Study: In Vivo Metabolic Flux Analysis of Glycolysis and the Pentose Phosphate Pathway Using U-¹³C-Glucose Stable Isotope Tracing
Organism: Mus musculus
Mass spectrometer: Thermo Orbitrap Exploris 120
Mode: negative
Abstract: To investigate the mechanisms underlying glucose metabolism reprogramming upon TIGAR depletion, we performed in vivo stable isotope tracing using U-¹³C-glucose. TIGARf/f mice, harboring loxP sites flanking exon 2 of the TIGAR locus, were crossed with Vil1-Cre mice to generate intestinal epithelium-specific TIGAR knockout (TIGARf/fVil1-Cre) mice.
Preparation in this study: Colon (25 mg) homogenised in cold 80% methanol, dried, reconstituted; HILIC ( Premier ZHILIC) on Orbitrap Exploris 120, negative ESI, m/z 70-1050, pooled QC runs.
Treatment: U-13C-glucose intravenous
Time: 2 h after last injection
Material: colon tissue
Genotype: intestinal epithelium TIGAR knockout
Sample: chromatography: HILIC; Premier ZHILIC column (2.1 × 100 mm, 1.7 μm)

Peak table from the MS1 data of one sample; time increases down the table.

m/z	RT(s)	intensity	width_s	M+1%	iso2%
977.0428	255	3.5e5	2	-	-
870.0016	255	2.7e5	2	-	-
649.0295	255	2.0e6	2	18	7
731.0327	255	1.7e6	2	17	-
813.0358	255	1.2e6	2	27	11
895.0402	255	6.9e5	2	26	-
616.0246	255	4.3e5	2	-	-
530.9814	255	3.8e5	2	-	-
780.0310	255	3.5e5	2	24	-
705.9951	255	3.5e5	2	-	-
75.7820	255	2.6e5	2	-	-
567.0264	255	1.9e6	2	17	-
485.0234	255	1.9e6	2	9	8
403.0203	255	1.7e6	2	11	9
145.9655	255	9.6e5	3	-	-
698.0281	255	6.4e5	2	14	-
284.9723	255	4.9e5	2	-	-
698.0077	255	4.3e5	3	-	-
534.0220	255	3.7e5	2	-	-
862.0355	255	3.3e5	1	-	-
787.9982	255	3.2e5	3	-	-
194.9641	255	2.8e5	2	-	-
495.0621	255	2.5e5	3	-	-
249.0527	255	9.4e5	4	11	-
321.0173	255	5.4e5	2	-	-
616.0049	255	4.5e5	3	20	-
241.0099	255	3.8e5	2	-	-
546.2530	255	3.2e5	4	40	-
534.0019	255	2.4e5	3	-	-
665.0036	255	2.4e5	1	-	-
171.0275	256	4.8e5	11	-	-
220.0261	256	2.7e5	2	-	-
200.0541	256	1.3e6	2	-	-
124.0074	256	1.3e6	3	-	-
119.0170	256	5.4e5	2	-	-
118.0510	256	2.4e6	3	-	-
191.9838	257	6.8e5	4	18	-
423.1121	257	3.1e5	2	-	-
217.0330	257	2.6e5	6	-	-
341.1089	257	1.5e6	2	15	-
221.0307	257	3.4e5	2	-	-
241.0929	257	2.0e6	2	10	-
208.1190	257	1.4e6	3	10	-
124.0074	258	1.6e6	5	-	-
204.1241	258	3.8e5	4	-	-
378.1042	258	3.2e5	2	19	-
174.0408	258	7.7e5	4	6	-
265.1479	258	3.5e5	11	18	-
396.2180	258	2.8e5	11	-	-
168.9894	258	4.5e5	6	-	-
75.0088	259	7.0e5	2	-	-
175.0248	259	3.2e5	2	-	-
159.9392	259	3.5e5	2	-	-
242.0799	259	2.6e5	3	-	-
134.0472	260	3.5e5	14	-	-
129.0194	260	7.6e5	5	-	-
75.0088	261	9.0e5	2	-	-
114.9493	261	4.3e5	6	-	-
165.0404	261	4.0e5	4	-	-
154.9474	261	3.3e5	3	-	-
259.0129	261	1.7e6	5	-	-
118.9269	261	4.4e5	4	-	-
165.0405	261	4.2e5	2	14	-
115.0037	261	3.4e5	3	-	-
198.0496	261	2.7e5	2	-	-
89.0244	262	2.4e6	9	-	-
142.9986	262	4.2e5	5	-	-
195.9058	262	1.0e6	3	-	-
124.0075	262	7.0e5	2	-	-
159.9392	262	4.4e5	3	-	-
172.9579	262	3.3e5	4	-	-
218.9422	262	2.6e5	6	-	-
236.9528	262	1.2e6	5	-	-
179.0561	262	6.1e5	2	14	-
142.0203	262	4.8e5	1	-	-
272.8832	263	3.6e5	4	-	-
304.9791	263	2.4e5	9	15	-
118.9269	263	5.7e5	1	-	-
154.9474	263	4.7e5	2	-	-
176.8953	263	4.3e5	3	-	-
236.9713	263	1.9e6	13	-	-
321.0828	263	1.2e6	3	18	7
160.9361	263	5.6e5	2	-	-
159.9392	263	5.2e5	1	-	-
195.9058	264	1.3e6	3	10	3
203.0231	264	6.8e5	21	-	-
192.9114	264	5.1e5	6	-	-
117.9287	264	2.3e6	8	-	-
114.9341	264	1.0e6	8	-	-
191.9838	264	8.1e5	11	-	-
114.9493	264	5.2e5	3	-	-
441.2031	264	4.3e5	18	-	-
154.9474	264	4.2e5	4	-	-
240.8708	264	3.1e5	7	-	-
172.9579	264	2.7e5	4	-	-
168.9894	264	4.4e5	4	-	-
216.8538	265	6.4e5	5	-	-
217.0030	265	6.2e5	16	-	-
118.9269	265	5.2e5	3	-	-
159.9392	266	5.2e5	4	-	-
160.9355	266	5.5e5	4	-	-
99.9258	266	5.2e5	8	-	-
134.8947	266	4.1e5	5	-	-
190.9860	266	3.2e5	13	-	-
238.9688	266	3.0e5	15	-	-
71.0138	266	5.1e5	1	-	-
256.2363	266	2.4e5	33	-	-
173.0094	267	7.1e5	1	-	-
255.9317	267	5.5e5	3	-	-
235.9789	267	2.8e5	15	-	-
273.9423	267	5.0e5	3	13	-
179.0561	268	1.7e6	2	10	-
195.0510	268	1.5e6	1	-	-
275.0409	268	1.0e6	2	12	-
165.0404	268	4.6e5	3	9	-
239.0772	268	4.1e5	2	-	-
174.0171	268	1.0e6	3	-	-
181.0449	268	8.3e5	1	-	-
250.9846	268	6.7e5	2	-	-
161.0455	268	3.0e5	2	-	-
136.0333	268	2.7e5	3	-	-
249.9867	268	2.6e5	3	-	-
290.9450	268	1.1e6	6	7	6
226.9964	268	6.5e5	4	-	-
208.9858	268	3.8e5	3	-	-
190.9635	268	3.6e5	3	-	-
112.9881	268	3.1e5	4	-	-
171.0387	268	2.6e5	2	-	-
187.0976	268	2.4e5	2	-	-
142.9986	268	2.3e6	2	6	-
173.0092	268	1.5e6	2	-	-
216.0364	268	7.3e5	2	14	-
156.0278	268	6.9e5	2	-	-
265.9954	268	6.1e5	2	15	-
189.9656	268	4.9e5	3	-	-
208.9740	268	3.9e5	2	-	-
264.9975	268	2.5e5	2	-	-
73.0295	269	7.0e5	2	-	-
238.9290	269	5.4e5	5	-	-
204.9764	269	3.9e5	2	-	-
306.9744	269	3.1e5	2	-	-
305.9767	269	2.4e5	2	-	-
257.9393	269	5.7e5	4	-	-
254.9450	269	2.6e5	4	-	-
142.9442	270	2.9e5	5	-	-
83.0138	270	5.0e5	4	-	-
620.3097	270	2.8e5	5	-	-
443.0571	270	2.5e5	2	-	-
373.0388	270	2.3e6	2	17	-
85.0295	270	1.7e6	2	9	-
101.0244	270	1.7e6	4	-	-
99.0088	270	7.5e5	6	-	-
179.0382	270	5.9e5	2	-	-
131.0350	270	4.8e5	3	-	-
421.0751	270	3.4e5	2	-	-
279.2330	270	3.0e5	19	-	-
113.0244	270	2.3e6	4	7	-
178.0348	270	1.7e6	4	-	-
203.0866	270	1.3e6	4	-	-
72.9931	270	1.1e6	4	-	-
129.0194	270	1.0e6	9	-	-
351.0569	270	5.5e5	2	-	-
571.0528	270	5.1e5	2	-	-
389.0127	270	4.8e5	2	-	-
378.0112	270	4.6e5	2	-	-
377.0135	270	4.6e5	2	-	-
180.0416	270	4.4e5	3	-	-
541.0898	270	3.5e5	2	-	-
359.0427	271	2.0e6	2	13	-
127.0037	271	1.2e6	3	-	-
73.0295	271	9.9e5	3	-	-
201.0710	271	9.2e5	5	21	17
119.0171	271	7.3e5	3	-	-
147.0299	271	5.7e5	8	-	-
133.0143	271	5.1e5	4	-	-
257.9432	271	4.0e5	3	-	-
272.9556	271	3.8e5	5	-	-
248.0533	271	3.3e5	2	-	-
197.0577	271	2.8e5	5	-	-
152.9958	271	2.6e5	2	-	-
243.9761	271	9.4e5	5	-	-
358.0464	271	6.1e5	2	-	-
128.0547	271	8.1e5	4	-	-
148.0719	271	7.9e5	2	-	-
234.9915	271	3.9e5	5	-	-
112.0517	271	1.8e6	6	8	-
141.0169	271	1.8e6	2	-	-
195.0510	271	1.4e6	5	-	-
128.0353	271	1.4e6	2	17	13
343.0759	271	9.1e5	3	31	15
109.0408	271	7.3e5	3	-	-
275.9496	271	5.6e5	4	-	-
88.0404	271	4.7e5	12	-	-
129.0579	271	3.4e5	2	-	-
112.9880	271	3.0e5	2	-	-
168.9893	272	5.1e5	15	-	-
481.1640	272	2.9e5	2	-	-
101.0720	272	2.6e5	2	-	-
148.0719	272	7.6e5	1	-	-
257.0779	272	5.8e5	2	26	-
128.0354	272	1.3e6	2	-	-
290.9450	272	1.2e6	2	12	-
494.1171	272	6.8e5	2	-	-
129.0580	272	4.7e5	1	-	-
245.9716	272	4.5e5	4	-	-
347.0506	272	3.7e5	3	-	-
329.0870	272	3.3e5	4	-	-
496.1244	272	3.1e5	2	41	20
134.0472	272	3.1e5	9	-	-
319.0783	272	2.9e5	2	-	-
493.1198	272	2.5e5	2	-	-
314.1163	272	2.2e6	2	-	-
315.1197	272	1.2e6	3	-	-
316.1230	272	6.0e5	2	31	17
495.1215	272	3.9e5	2	-	-
227.0524	272	2.9e5	5	19	15
275.0408	273	7.5e5	2	-	-
100.9336	273	5.9e5	2	-	-
348.0484	273	8.6e5	3	33	20
194.9058	273	6.9e5	1	-	-
134.8947	273	6.0e5	2	-	-
384.0251	273	3.6e5	2	31	40
255.9317	273	1.0e6	3	7	5
273.9423	273	9.1e5	3	-	-
237.9561	273	2.7e5	3	-	-
115.9207	274	4.4e5	3	-	-
114.9493	274	4.4e5	2	-	-
262.0005	274	4.1e5	5	-	-
230.0394	274	3.5e5	2	16	-
220.9295	274	3.1e5	3	20	26
227.0649	274	9.9e5	4	22	-
216.8538	275	4.7e5	5	-	-
195.9059	275	4.1e5	2	13	-
134.0472	275	3.2e5	1	-	-
160.9355	275	2.7e5	4	-	-
117.9287	275	1.2e6	4	7	-
114.9341	275	5.1e5	3	-	-
114.9493	275	5.1e5	2	-	-
99.9258	275	4.5e5	4	-	-
118.9269	275	2.9e5	3	-	-
141.0170	275	2.5e6	4	-	-
134.8947	275	1.0e6	2	-	-
784.1500	275	8.3e5	4	32	10
136.8917	275	3.2e5	4	-	-
203.0231	275	5.8e5	8	-	-
165.0404	276	1.8e6	1	-	-
361.0907	276	9.7e5	2	24	31
195.0510	276	1.6e6	3	-	-
321.0828	276	7.0e5	3	14	-
471.1832	276	6.2e5	2	41	28
325.1140	276	2.3e6	2	23	12
171.0064	276	6.4e5	1	-	-
141.0170	277	2.5e6	14	-	-
402.1646	277	1.4e6	3	27	13
191.0198	277	1.2e6	2	-	-
75.0087	277	6.6e5	2	-	-
328.1242	277	2.9e5	2	-	-
197.0577	277	2.6e5	3	-	-
129.0193	277	1.3e6	2	-	-
492.0787	277	5.2e5	4	-	-
196.0544	277	4.0e5	5	-	-
458.1284	277	2.8e5	5	-	-
259.0129	277	2.1e6	5	8	6
168.0431	277	1.1e6	1	-	-
398.1197	277	6.4e5	4	13	-
655.2239	277	6.1e5	4	17	-
265.0331	277	2.7e5	4	-	-
887.2398	277	2.5e5	3	53	-
671.1965	277	2.4e5	4	-	-
331.1277	277	2.4e5	2	-	-
113.0357	278	8.7e5	1	-	-
257.0431	278	6.0e5	3	13	-
299.1016	278	5.5e5	3	13	-
277.1405	278	5.3e5	2	11	-
104.0351	278	4.2e5	1	-	-
243.0769	278	3.9e5	4	-	-
630.1368	278	3.7e5	4	39	-
374.0313	278	3.5e5	5	-	-
319.0911	278	3.0e5	4	-	-
195.0510	278	1.8e6	5	-	-
152.9958	278	9.9e5	3	-	-
78.9590	278	9.6e5	3	-	-
75.0087	278	8.8e5	3	-	-
428.1091	278	8.0e5	3	11	-
245.0900	278	7.6e5	3	-	-
433.0552	278	6.6e5	4	-	-
287.9943	278	6.5e5	4	-	-
198.0611	278	4.2e5	4	-	-
832.3013	278	3.8e5	3	39	-
78.9582	278	3.3e5	3	-	-
171.0064	278	9.1e5	3	-	-
203.0866	278	7.4e5	4	-	-
770.3010	278	4.2e5	4	-	-
319.1269	278	2.7e5	4	-	-
118.0510	278	2.6e5	4	-	-
191.0197	278	1.3e6	1	-	-
305.1355	278	8.1e5	4	-	-
88.0404	278	4.9e5	4	12	-
912.3264	278	4.5e5	3	-	-
116.9286	279	2.2e6	1	-	-
74.0247	279	2.1e6	1	-	-
388.1490	279	1.5e6	3	14	-
202.0788	279	1.3e6	4	14	-
129.0194	279	1.3e6	2	-	-
187.1088	279	6.5e5	4	-	-
114.0197	279	5.5e5	3	-	-
359.0185	279	3.7e5	5	-	-
245.1143	279	3.0e5	3	-	-
95.0251	279	2.4e5	2	-	-
228.0642	279	4.4e5	2	-	-
133.0143	279	3.5e5	6	-	-
111.0088	279	3.3e5	5	-	-
246.9870	279	2.8e5	6	-	-
307.0672	279	1.1e6	2	12	-
72.0091	279	3.0e5	2	-	-
74.0247	280	2.5e6	3	3	2
272.0864	280	5.2e5	2	25	13
112.0517	280	1.5e6	2	-	-
258.0707	280	1.3e6	2	15	-
87.0087	280	1.0e6	1	-	-
134.0472	280	4.0e5	20	-	-
203.0231	280	5.5e5	1	-	-
186.0384	280	3.3e5	4	13	-
265.9955	280	4.9e5	2	14	-
71.0138	280	4.0e5	5	-	-
87.0087	281	1.1e6	1	-	-
196.9295	281	2.6e5	2	-	-
220.9740	281	3.6e5	4	-	-
191.9838	281	6.9e5	4	-	-
114.9493	281	5.2e5	6	-	-
99.0088	282	6.9e5	8	-	-
136.8917	282	4.5e5	3	-	-
100.9336	282	3.3e5	4	-	-
115.9207	282	2.4e5	3	-	-
134.8947	282	1.4e6	3	-	-
114.9493	282	5.1e5	1	-	-
240.8708	282	3.2e5	2	-	-
83.0138	283	3.2e5	5	-	-
195.9058	283	6.0e5	2	11	-
159.9392	283	4.8e5	11	13	-
191.0197	283	1.7e6	2	-	-
114.9493	283	5.5e5	2	-	-
170.0457	283	4.2e5	2	-	-
177.0401	283	2.4e5	2	-	-
148.0332	284	4.8e5	1	-	-
119.0350	284	1.1e6	1	-	-
341.0296	284	1.1e6	3	-	-
195.0509	284	8.9e5	1	-	-
377.0856	284	5.2e5	2	-	-
71.0138	284	2.4e6	1	-	-
90.0188	284	1.1e6	1	-	-
99.9258	284	5.2e5	10	-	-
159.0298	284	2.0e6	1	-	-
125.0244	284	1.5e6	1	-	-
96.9696	284	8.8e5	3	-	-
279.9810	284	8.5e5	5	-	-
218.0332	284	3.7e5	3	-	-
317.1289	284	3.6e5	2	-	-
170.0459	285	2.4e6	2	-	-
88.0120	285	2.0e6	2	14	-
313.1156	285	1.7e6	2	-	-
131.0462	285	1.5e6	3	-	-
220.0826	285	1.1e6	2	-	-
242.9602	285	9.5e5	5	-	-
327.0868	285	5.9e5	3	-	-
98.0611	285	5.2e5	2	-	-
293.0983	285	5.0e5	2	-	-
133.0143	285	4.4e5	4	-	-
284.0988	285	3.1e5	2	-	-
173.0559	285	3.1e5	2	-	-
160.0615	285	2.7e5	2	-	-
100.0121	285	2.6e5	3	-	-
339.1998	285	2.5e5	4	-	-
265.1479	285	1.4e6	4	18	-
232.0939	285	8.9e5	2	-	-
171.0493	285	6.9e5	2	-	-
172.0526	285	6.0e5	2	-	-
118.0510	285	5.7e5	2	-	-
120.0383	285	4.8e5	2	-	-
324.9463	285	4.7e5	2	-	-
411.9355	285	3.7e5	3	-	-
318.9477	285	3.6e5	3	-	-
221.0859	285	3.5e5	3	-	-
293.1752	285	2.8e5	2	-	-
143.0350	285	2.5e5	2	-	-
196.0544	285	2.5e5	4	-	-
124.0074	285	2.4e6	2	-	-
125.0244	285	2.3e6	2	11	-
114.9341	285	1.5e6	5	-	-
483.9996	285	1.4e6	2	-	-
73.0295	285	1.2e6	3	-	-
145.0619	285	1.0e6	3	-	-
178.0721	285	9.9e5	2	-	-
118.9269	285	8.5e5	5	-	-
173.0932	285	7.1e5	2	-	-
113.0357	285	6.7e5	2	-	-
113.0244	285	6.1e5	2	-	-
222.0619	285	5.0e5	3	-	-
78.9590	285	4.6e5	4	-	-
183.0695	285	4.6e5	2	-	-
